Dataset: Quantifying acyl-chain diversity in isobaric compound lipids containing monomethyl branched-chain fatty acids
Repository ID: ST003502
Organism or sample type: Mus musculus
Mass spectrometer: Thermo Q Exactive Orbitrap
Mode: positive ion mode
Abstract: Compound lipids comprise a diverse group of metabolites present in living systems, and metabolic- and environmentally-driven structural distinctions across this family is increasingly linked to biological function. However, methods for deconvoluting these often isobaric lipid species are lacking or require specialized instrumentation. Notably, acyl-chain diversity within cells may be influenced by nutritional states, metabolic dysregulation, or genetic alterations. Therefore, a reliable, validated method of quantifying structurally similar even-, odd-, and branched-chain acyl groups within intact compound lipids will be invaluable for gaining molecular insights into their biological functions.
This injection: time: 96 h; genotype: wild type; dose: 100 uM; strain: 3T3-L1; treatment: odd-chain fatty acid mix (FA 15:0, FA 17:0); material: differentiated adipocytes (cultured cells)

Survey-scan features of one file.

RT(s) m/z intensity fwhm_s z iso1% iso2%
1543 888.8000 2.1e8 8 1 62 24
1543 886.7848 2.3e7 7 1 64 -
1543 810.7537 2.2e7 9 1 57 16
1543 893.7553 1.1e7 6 1 55 19
1543 882.7899 8.5e6 8 1 61 20
1543 958.8784 6.7e6 7 1 65 25
1543 916.8310 6.5e6 7 1 63 -
1543 464.3728 4.8e6 13 1 38 6
1546 905.8348 7.1e6 7 - - -
1546 589.5182 6.3e6 9 1 40 -
1546 862.8543 4.9e6 9 1 63 -
1546 856.7752 4.3e6 8 1 66 22
1547 932.8625 3.4e7 7 1 67 23
1547 867.7391 2.8e7 8 1 56 17
1547 918.8468 2.1e7 7 1 63 -
1547 946.8782 1.8e7 8 1 70 22
1547 894.7898 5.5e6 9 1 67 -
1548 862.7849 1.0e9 9 1 60 20
1549 926.8149 6.8e6 17 1 60 -
1549 591.5340 4.9e6 9 1 41 10
1551 563.5025 3.1e7 9 1 41 -
1551 841.7238 2.7e7 11 1 54 -
1551 920.8622 2.2e7 9 1 67 23
1551 577.5182 1.4e7 9 1 46 9
1551 924.7998 8.0e6 6 1 67 -
1552 836.7695 1.5e9 9 1 59 18
1552 906.8469 4.3e7 9 1 61 21
1552 868.7739 1.0e7 7 1 66 26
1552 1660.4609 4.4e6 9 1 102 56
1553 892.8310 2.3e7 11 1 64 -
1553 836.8522 1.1e7 9 1 54 18
1553 549.4870 9.8e6 9 1 38 -
1553 843.7301 5.0e6 12 1 22 -
1555 806.7592 1.2e7 9 1 58 16
1555 565.5185 7.0e6 10 1 45 11
1556 810.7540 7.1e8 8 1 56 17
1556 537.4871 2.2e7 9 1 36 10
1557 880.8309 2.5e7 8 1 56 18
1557 551.5028 1.4e7 9 1 42 -
1557 853.8016 4.7e6 11 1 39 -
1558 866.8103 1.5e7 14 1 56 17
1558 894.8456 1.3e7 9 1 66 19
1558 815.7087 1.1e7 8 1 58 18
1558 535.5077 9.3e6 11 1 35 -
1558 818.7583 4.4e6 9 1 62 -
1558 780.7430 9.8e6 10 1 53 16
1560 509.4922 5.6e6 9 1 42 -
1562 822.7532 2.0e7 3 1 58 -
1562 848.7689 1.6e7 3 1 58 -
1562 820.7366 1.0e7 3 1 57 -
1562 834.7530 7.4e6 3 1 60 -
1562 808.7370 6.7e6 3 1 56 -
1562 794.7211 4.8e6 4 1 53 -
1563 914.8154 8.3e6 9 1 67 -
1563 792.7430 6.7e6 7 1 57 19
1564 926.8157 1.5e7 9 1 65 -
1564 478.3883 8.7e6 15 1 37 5
1564 896.8058 5.4e6 8 1 65 19
1564 464.3727 4.9e6 14 1 35 -
1564 902.8157 2.0e8 7 1 63 23
1564 907.7710 9.8e6 8 1 64 17
1564 930.8460 5.9e6 7 1 53 -
1564 972.8941 5.8e6 8 1 65 22
1567 900.8002 2.1e7 8 1 64 -
1567 826.7760 5.0e6 8 - - -
1568 905.8308 1.6e7 9 - - -
1569 946.8781 3.3e7 6 1 64 21
1569 932.8623 2.0e7 7 1 61 -
1569 960.8937 1.8e7 7 1 66 27
1569 870.7907 8.0e6 6 1 62 24
1570 876.8005 9.1e8 8 1 62 21
1570 881.7547 2.9e7 7 1 61 19
1570 918.8469 1.1e7 7 1 59 -
1570 603.5337 8.0e6 9 1 41 -
1570 908.8050 7.6e6 8 1 71 30
1573 577.5181 3.7e7 9 1 41 -
1574 850.7850 1.5e9 9 1 59 19
1574 855.7392 2.6e7 11 1 63 21
1574 892.8309 1.4e7 9 1 51 -
1574 563.5025 5.6e6 9 1 45 -
1574 1688.4906 5.5e6 8 1 104 67
1575 920.8625 4.4e7 9 1 63 22
1575 906.8466 2.6e7 9 1 59 -
1575 934.8777 2.4e7 9 1 67 25
1575 882.7902 1.7e7 7 1 60 21
1576 820.7749 9.2e6 11 1 58 -
1577 848.7688 7.0e6 5 1 59 -
1577 823.7571 4.7e6 5 - - -
1577 579.5304 4.4e6 14 1 45 -
1578 551.5026 4.9e7 9 1 38 7
1578 549.5226 4.6e6 11 1 47 -
1579 824.7696 1.0e9 8 1 57 17
1579 880.8305 2.0e7 9 1 59 20
1579 829.7241 1.8e7 9 1 54 17
1579 908.8615 1.8e7 9 1 60 21
1579 820.7380 6.5e6 4 1 46 -
1579 565.5183 4.9e6 10 1 37 12
1579 537.4872 4.7e6 9 1 34 -
1580 894.8467 3.3e7 9 1 66 20
1580 832.7737 6.2e6 11 1 60 -
1580 535.5075 4.8e6 12 1 42 -
1581 888.7997 8.6e6 8 1 65 -
1581 867.8179 5.8e6 10 1 36 -
1582 794.7585 1.7e7 10 1 55 17
1582 521.4922 5.4e6 11 1 39 -
1584 806.7589 1.6e7 8 1 51 16
1584 549.4872 1.2e7 13 1 36 -
1584 523.5079 1.0e7 9 1 40 10
1585 768.7429 5.9e6 7 1 55 15
1585 509.4921 4.7e6 8 1 34 8
1587 928.8314 6.9e6 9 1 64 -
1588 916.8309 3.1e7 9 1 63 -
1588 910.8213 8.5e6 7 1 64 25
1589 838.7847 2.7e7 9 1 59 17
1589 914.8154 8.1e6 8 1 64 -
1591 895.7705 1.4e7 9 1 63 20
1591 932.8628 4.4e6 8 1 70 -
1592 918.8431 1.2e7 9 1 49 -
1592 946.8782 6.4e6 9 1 69 -
1592 860.8060 4.5e6 8 1 62 -
1593 890.8159 3.3e8 8 1 62 22
1593 884.8058 1.7e7 7 1 64 22
1593 960.8938 9.6e6 8 1 68 25
1593 974.9097 6.2e6 9 1 69 23
1593 820.7376 6.0e6 6 1 57 -
1595 591.5337 1.1e7 9 1 40 9
1596 864.8006 7.3e8 9 1 60 19
1596 934.8780 2.8e7 9 1 66 23
1596 869.7546 2.4e7 9 1 62 19
1596 920.8621 1.6e7 9 1 63 -
1596 948.8935 1.5e7 9 1 68 24
1596 906.8461 9.6e6 9 1 64 -
1596 577.5181 9.2e6 9 1 39 -
1597 1716.5223 4.6e6 7 1 111 68
1599 834.7904 2.2e7 9 1 54 -
1599 896.8066 7.7e6 8 1 75 29
1601 565.5183 1.7e7 8 1 35 8
1601 563.5387 9.3e6 11 1 43 7
1601 549.5229 5.1e6 10 1 44 -
1601 846.7893 5.1e6 10 1 46 -
1602 838.7851 5.2e8 8 1 58 18
1602 908.8623 1.9e7 7 1 68 21
1602 894.8458 1.2e7 9 1 59 20
1602 922.8773 1.2e7 8 1 57 20
1602 551.5028 9.2e6 8 1 40 9
1602 902.8155 8.4e6 8 1 69 -
1602 881.8336 5.0e6 9 1 29 7
1604 535.5078 2.3e7 10 1 40 -
1604 843.7395 1.4e7 9 1 58 17
1605 808.7744 4.5e7 9 1 57 15
1605 791.7477 5.6e6 9 1 60 20
1606 549.4874 5.0e6 9 1 40 -
1607 537.5234 2.5e7 10 1 37 8
1607 820.7743 1.2e7 9 1 51 -
1607 563.5032 6.9e6 15 1 39 -
1608 523.5078 1.1e7 8 1 35 7
1609 782.7587 1.8e7 8 1 54 16
1609 509.4922 1.7e7 8 1 36 6
1610 930.8469 2.2e7 11 1 62 -
1612 537.4886 4.7e6 15 1 37 8
1612 794.7584 5.5e6 8 1 56 18
1613 822.7529 1.0e7 3 1 54 -
1613 848.7686 8.7e6 3 1 56 -
1613 820.7374 8.1e6 3 1 55 -
1613 850.7838 7.9e6 4 - - -
1613 853.8036 6.9e6 9 1 32 -
1613 836.7683 6.0e6 3 1 51 -
1613 834.7532 5.1e6 3 1 57 -
1613 808.7374 4.3e6 3 1 49 -
1614 932.8580 9.0e6 10 1 51 -
1614 974.9099 5.1e6 9 1 69 27
1615 904.8317 1.9e8 9 1 64 23
1615 909.7863 1.2e7 8 1 60 21
1616 898.8212 7.7e6 7 1 65 22
1618 850.7824 9.3e6 3 1 57 -
1618 824.7673 5.5e6 3 1 58 16
1619 934.8782 9.5e6 10 1 65 -
1619 920.8623 7.1e6 9 1 65 -
1619 605.5496 5.6e6 10 1 45 11
1620 878.8166 4.8e8 8 1 62 20
1620 883.7706 1.8e7 10 1 56 16
1620 948.8939 1.5e7 8 1 69 22
1621 962.9094 1.0e7 9 1 70 25
1622 848.8059 1.3e7 10 1 63 18
1623 860.8055 6.8e6 8 1 58 -
1623 910.8235 5.0e6 7 1 77 38
1626 852.8008 3.9e8 9 1 58 18
1626 822.7900 3.5e7 9 1 57 16
1626 549.5234 1.6e7 11 1 35 -
1626 922.8783 1.2e7 9 1 73 23
1626 857.7553 1.1e7 9 1 58 21
1626 908.8615 8.8e6 9 1 58 20
1626 579.5341 8.8e6 10 1 52 10
1626 936.8931 8.7e6 9 1 60 22
1626 563.5389 7.4e6 10 1 42 -
1626 894.8449 5.8e6 9 1 61 22
1626 805.7634 4.5e6 10 1 52 21
1628 822.7534 3.8e7 3 1 52 -
1628 820.7383 3.1e7 3 1 58 -
1628 848.7696 3.0e7 3 1 59 -
